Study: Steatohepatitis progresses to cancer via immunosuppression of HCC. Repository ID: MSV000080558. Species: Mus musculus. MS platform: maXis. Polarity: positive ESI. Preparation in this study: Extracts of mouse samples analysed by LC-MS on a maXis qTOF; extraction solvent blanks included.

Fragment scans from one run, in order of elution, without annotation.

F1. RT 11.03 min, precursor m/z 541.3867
mz|I
90.057|3
136.049|3
157.103|3
177.111|2
184.081|3
189.166|3
191.102|6
203.186|3
205.157|2
217.192|4
220.098|2
233.121|3
264.266|3
275.166|3
282.279|9
284.298|4
290.183|4
300.291|6
328.265|4
330.265|3
352.195|3
375.082|3
394.280|2
407.438|3
419.328|3
453.972|3
485.405|3
503.409|8
521.422|3
522.245|3
522.537|3
523.366|3
525.399|4
539.369|15
539.471|5
541.387|100

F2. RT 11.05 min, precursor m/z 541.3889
mz|I
121.100|4
147.995|4
157.123|3
163.115|5
189.126|4
201.167|4
207.100|4
207.178|3
213.165|3
219.211|4
222.225|3
233.086|4
235.910|5
248.123|4
261.153|4
282.276|11
282.311|3
284.303|4
297.282|5
300.289|6
343.259|4
372.113|4
374.201|3
383.308|3
411.324|3
453.337|3
465.354|4
493.557|4
503.404|11
511.790|4
521.420|5
538.449|5
538.502|4
539.368|34
539.430|9
541.389|100

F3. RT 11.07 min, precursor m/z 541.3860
mz|I
76.882|5
81.070|4
86.093|5
109.104|5
111.046|4
129.091|5
145.099|4
167.105|4
191.104|4
193.157|4
203.140|4
225.156|5
227.199|5
234.127|8
241.154|6
281.202|5
282.282|12
283.284|7
288.170|9
290.188|7
293.212|4
307.959|5
352.257|5
389.343|4
425.360|4
435.347|6
479.525|4
485.394|8
491.200|6
503.395|6
523.387|5
538.404|7
539.324|7
539.379|22
539.438|11
541.385|100

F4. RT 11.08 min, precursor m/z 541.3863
mz|I
131.087|2
156.055|4
161.103|2
169.183|2
185.090|2
185.131|3
191.103|3
205.121|3
234.086|5
257.284|3
261.143|2
262.174|5
269.194|3
270.274|2
282.292|3
283.264|4
289.122|3
290.192|3
295.168|3
300.289|10
301.291|4
307.267|3
313.161|3
339.243|3
343.272|3
358.086|2
385.319|2
475.383|3
503.406|7
522.890|2
538.243|3
538.336|3
538.452|5
538.482|6
539.376|18
541.387|100

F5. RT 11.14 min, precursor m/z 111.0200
mz|I
78.998|25
88.005|78
89.000|27
97.008|100
98.007|23
100.014|26
106.016|73
109.020|28

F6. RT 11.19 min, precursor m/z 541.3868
mz|I
121.102|2
135.081|2
136.084|3
143.081|2
153.101|3
163.069|2
164.072|2
178.093|2
219.095|2
220.221|2
233.112|2
242.164|2
247.244|2
251.091|2
262.157|8
263.194|2
270.274|2
282.282|3
290.184|3
300.184|2
300.295|4
301.213|2
308.262|2
332.259|2
400.996|2
415.052|3
418.336|2
503.428|2
504.412|2
510.385|3
525.394|2
527.391|3
527.442|2
539.328|5
539.371|19
541.386|100

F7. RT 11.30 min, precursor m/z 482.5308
mz|I
76.021|2
84.086|1
86.095|3
113.132|1
116.051|2
140.069|4
156.092|1
174.078|1
195.042|1
202.110|1
226.254|2
254.284|4
255.280|2
258.281|1
270.275|1
271.243|1
281.238|1
282.282|2
282.312|3
283.336|1
300.298|1
310.363|1
314.236|1
324.273|8
362.301|1
407.351|1
430.335|1
451.371|1
463.410|2
464.529|2
472.236|2
479.364|3
480.296|1
480.394|1
480.519|10
482.530|100

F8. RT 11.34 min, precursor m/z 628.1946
mz|I
149.047|8
167.055|9
207.037|9
223.064|41
224.065|10
225.044|23
227.024|7
266.289|30
266.999|12
281.053|16
283.029|7
285.012|40
286.012|8
297.082|9
297.268|12
299.062|46
300.064|17
314.291|20
315.286|14
316.291|7
332.297|17
355.071|68
356.070|16
357.063|12
359.032|7
371.103|100
372.101|27
373.089|11
430.091|7
445.120|19
446.122|9
447.120|9
608.573|16
609.590|6
625.462|11
626.589|43

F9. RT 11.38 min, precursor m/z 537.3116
mz|I
95.084|2
99.080|2
137.133|2
145.098|2
149.133|3
157.090|2
165.129|2
177.162|2
186.081|2
223.176|2
229.010|3
231.132|2
233.192|2
270.280|3
281.250|2
282.290|5
285.302|2
300.297|3
301.294|2
309.291|2
313.215|2
320.835|2
323.275|2
346.301|2
349.297|2
377.277|2
501.397|4
507.429|2
519.367|2
519.413|2
521.346|2
534.468|3
535.371|4
535.403|6
535.447|2
537.312|100

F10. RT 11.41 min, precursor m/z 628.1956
mz|I
109.104|10
149.047|12
167.061|8
207.033|12
223.067|36
224.070|16
225.042|38
266.284|34
267.287|12
281.052|30
285.017|13
297.082|15
297.258|13
299.062|30
300.067|9
300.093|8
305.245|8
314.292|46
332.306|9
355.070|51
357.070|12
359.033|12
360.031|10
371.103|82
372.106|17
373.103|18
429.098|7
445.123|18
446.127|9
447.123|7
571.383|7
625.466|12
625.555|13
626.506|13
626.593|100
628.195|8

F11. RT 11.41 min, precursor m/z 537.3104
mz|I
99.115|3
101.060|3
119.087|3
149.132|3
163.110|3
175.074|4
183.042|5
191.109|6
201.128|5
227.191|3
235.094|3
262.162|4
266.254|3
276.155|4
279.221|5
282.281|11
288.179|3
300.288|5
301.296|6
307.262|8
308.272|6
311.205|5
367.704|4
375.358|3
391.359|5
427.341|3
456.372|3
492.545|4
494.312|3
503.416|4
519.319|4
520.471|4
521.416|6
534.424|6
535.394|5
537.314|100

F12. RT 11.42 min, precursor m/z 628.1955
mz|I
83.082|8
137.131|8
207.028|11
223.067|40
225.046|61
227.018|9
252.268|8
266.287|28
267.004|17
281.055|21
285.013|27
286.016|10
297.085|33
297.265|25
299.064|24
300.063|21
307.271|8
314.288|46
315.290|23
316.296|9
332.300|14
355.073|58
356.069|22
359.033|16
371.104|100
372.101|39
373.091|11
429.097|13
445.121|24
446.123|17
447.123|15
608.600|11
625.433|8
625.490|10
626.484|14
626.589|100

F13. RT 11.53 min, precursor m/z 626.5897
mz|I
117.073|8
123.119|6
161.100|5
221.237|4
252.274|5
264.264|5
266.284|26
267.276|6
268.998|4
282.274|4
284.999|5
297.261|14
298.085|4
298.260|11
299.061|12
305.248|5
308.243|5
312.331|6
314.287|41
315.289|9
332.304|14
333.318|4
345.312|4
355.063|9
371.104|23
442.386|4
445.119|6
493.378|5
608.584|11
609.602|6
623.428|4
623.543|4
623.660|4
624.477|5
624.554|8
626.589|100

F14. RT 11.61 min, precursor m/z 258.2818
mz|I
117.960|4
199.100|5
201.081|8
210.019|6
229.134|5
241.101|5
243.159|9
258.280|100

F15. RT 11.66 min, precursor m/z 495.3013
mz|I
81.068|3
99.084|4
133.113|4
137.008|2
139.073|2
143.070|4
175.116|2
179.179|2
184.077|6
195.125|2
200.201|2
202.167|2
225.189|3
229.047|2
229.948|3
232.931|2
264.274|2
270.281|3
302.194|2
352.290|2
362.198|2
395.342|3
396.683|3
407.268|3
413.075|2
416.297|3
417.385|3
419.263|2
452.281|2
458.401|2
476.386|3
492.516|2
492.835|2
493.407|2
493.529|5
495.304|100

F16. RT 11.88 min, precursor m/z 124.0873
mz|I
84.057|2
124.087|100

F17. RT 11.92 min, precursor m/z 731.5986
mz|I
184.074|100
282.278|6
300.292|5
339.291|19
340.294|5
392.292|8
554.512|9
572.525|13
573.526|6
589.551|5
591.569|6
686.437|5
687.435|6
731.601|15

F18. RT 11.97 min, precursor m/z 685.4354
mz|I
99.081|2
149.131|2
176.115|2
184.074|23
219.008|2
224.172|2
231.145|2
274.207|2
276.208|2
291.164|2
299.268|3
307.268|3
312.293|2
328.090|2
335.253|2
342.243|2
347.335|2
395.382|2
495.271|2
511.416|2
533.421|2
563.395|2
608.407|2
649.562|2
665.491|5
666.581|2
668.567|2
681.405|2
682.476|3
682.510|3
683.411|2
683.465|5
683.517|9
683.595|4
685.435|100

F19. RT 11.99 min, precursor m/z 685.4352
mz|I
87.044|2
93.069|2
125.002|3
174.062|3
184.074|28
203.131|2
259.207|2
269.882|2
275.204|3
277.228|4
279.235|2
313.281|3
324.997|3
336.293|3
385.150|2
417.666|3
431.401|2
465.338|2
505.066|2
533.879|3
552.350|2
608.372|2
610.420|2
630.137|2
645.533|2
665.463|4
670.269|2
681.494|2
681.536|2
682.495|3
682.540|6
683.483|10
683.533|13
685.439|100

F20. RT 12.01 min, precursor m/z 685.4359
mz|I
108.086|2
149.005|3
157.127|2
159.119|3
169.091|3
175.135|3
177.164|2
184.075|23
257.127|2
262.815|2
263.160|3
313.276|6
331.236|2
351.317|2
399.351|2
420.181|2
481.812|3
496.270|3
517.389|2
541.438|2
548.512|2
552.329|3
611.575|2
633.491|2
641.417|4
647.545|3
664.466|3
673.439|2
676.308|2
677.466|2
682.477|2
682.556|4
683.493|7
683.559|11
685.436|100

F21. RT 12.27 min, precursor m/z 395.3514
mz|I
110.134|4
111.079|3
199.106|6
227.203|3
279.152|5
323.259|3
323.290|3
344.275|3
368.134|3
368.880|4
380.392|3
387.337|3
393.259|4
393.297|3
393.348|5
395.349|100

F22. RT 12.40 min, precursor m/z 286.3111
mz|I
121.078|6
148.086|7
160.082|5
210.889|6
215.889|13
227.253|8
235.913|14
284.295|7
286.311|100

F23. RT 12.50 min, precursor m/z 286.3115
mz|I
124.086|9
140.116|9
192.869|7
215.092|4
243.880|7
261.894|11
286.314|100

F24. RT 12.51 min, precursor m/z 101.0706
mz|I
89.003|6
101.071|100

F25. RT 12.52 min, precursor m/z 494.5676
mz|I
147.115|2
157.042|1
157.139|1
187.015|1
187.038|2
214.929|1
242.249|1
243.294|1
244.264|1
256.264|2
257.234|2
258.274|1
270.284|2
270.310|2
282.316|1
309.354|2
368.335|1
377.232|1
430.407|1
439.771|1
445.378|1
447.372|2
454.356|1
457.343|1
475.367|1
478.296|1
479.541|1
486.894|1
490.826|1
491.989|1
492.393|1
493.047|1
494.565|100

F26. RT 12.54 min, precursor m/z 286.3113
mz|I
120.042|5
142.121|7
164.114|7
205.203|7
233.899|12
243.170|7
261.892|15
286.312|100

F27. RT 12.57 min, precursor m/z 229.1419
mz|I
145.948|3
147.067|5
148.087|7
167.069|3
173.069|4
181.967|4
186.980|5
188.113|5
202.977|7
211.141|8
213.116|5
229.144|100

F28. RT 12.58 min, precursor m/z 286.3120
mz|I
119.161|6
157.104|10
166.100|6
240.884|4
261.900|8
284.258|7
286.312|100

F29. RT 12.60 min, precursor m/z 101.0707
mz|I
90.000|6
101.070|100

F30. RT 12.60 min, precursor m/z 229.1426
mz|I
128.044|7
131.060|9
149.070|8
172.087|7
187.975|7
189.113|16
189.244|7
229.143|100
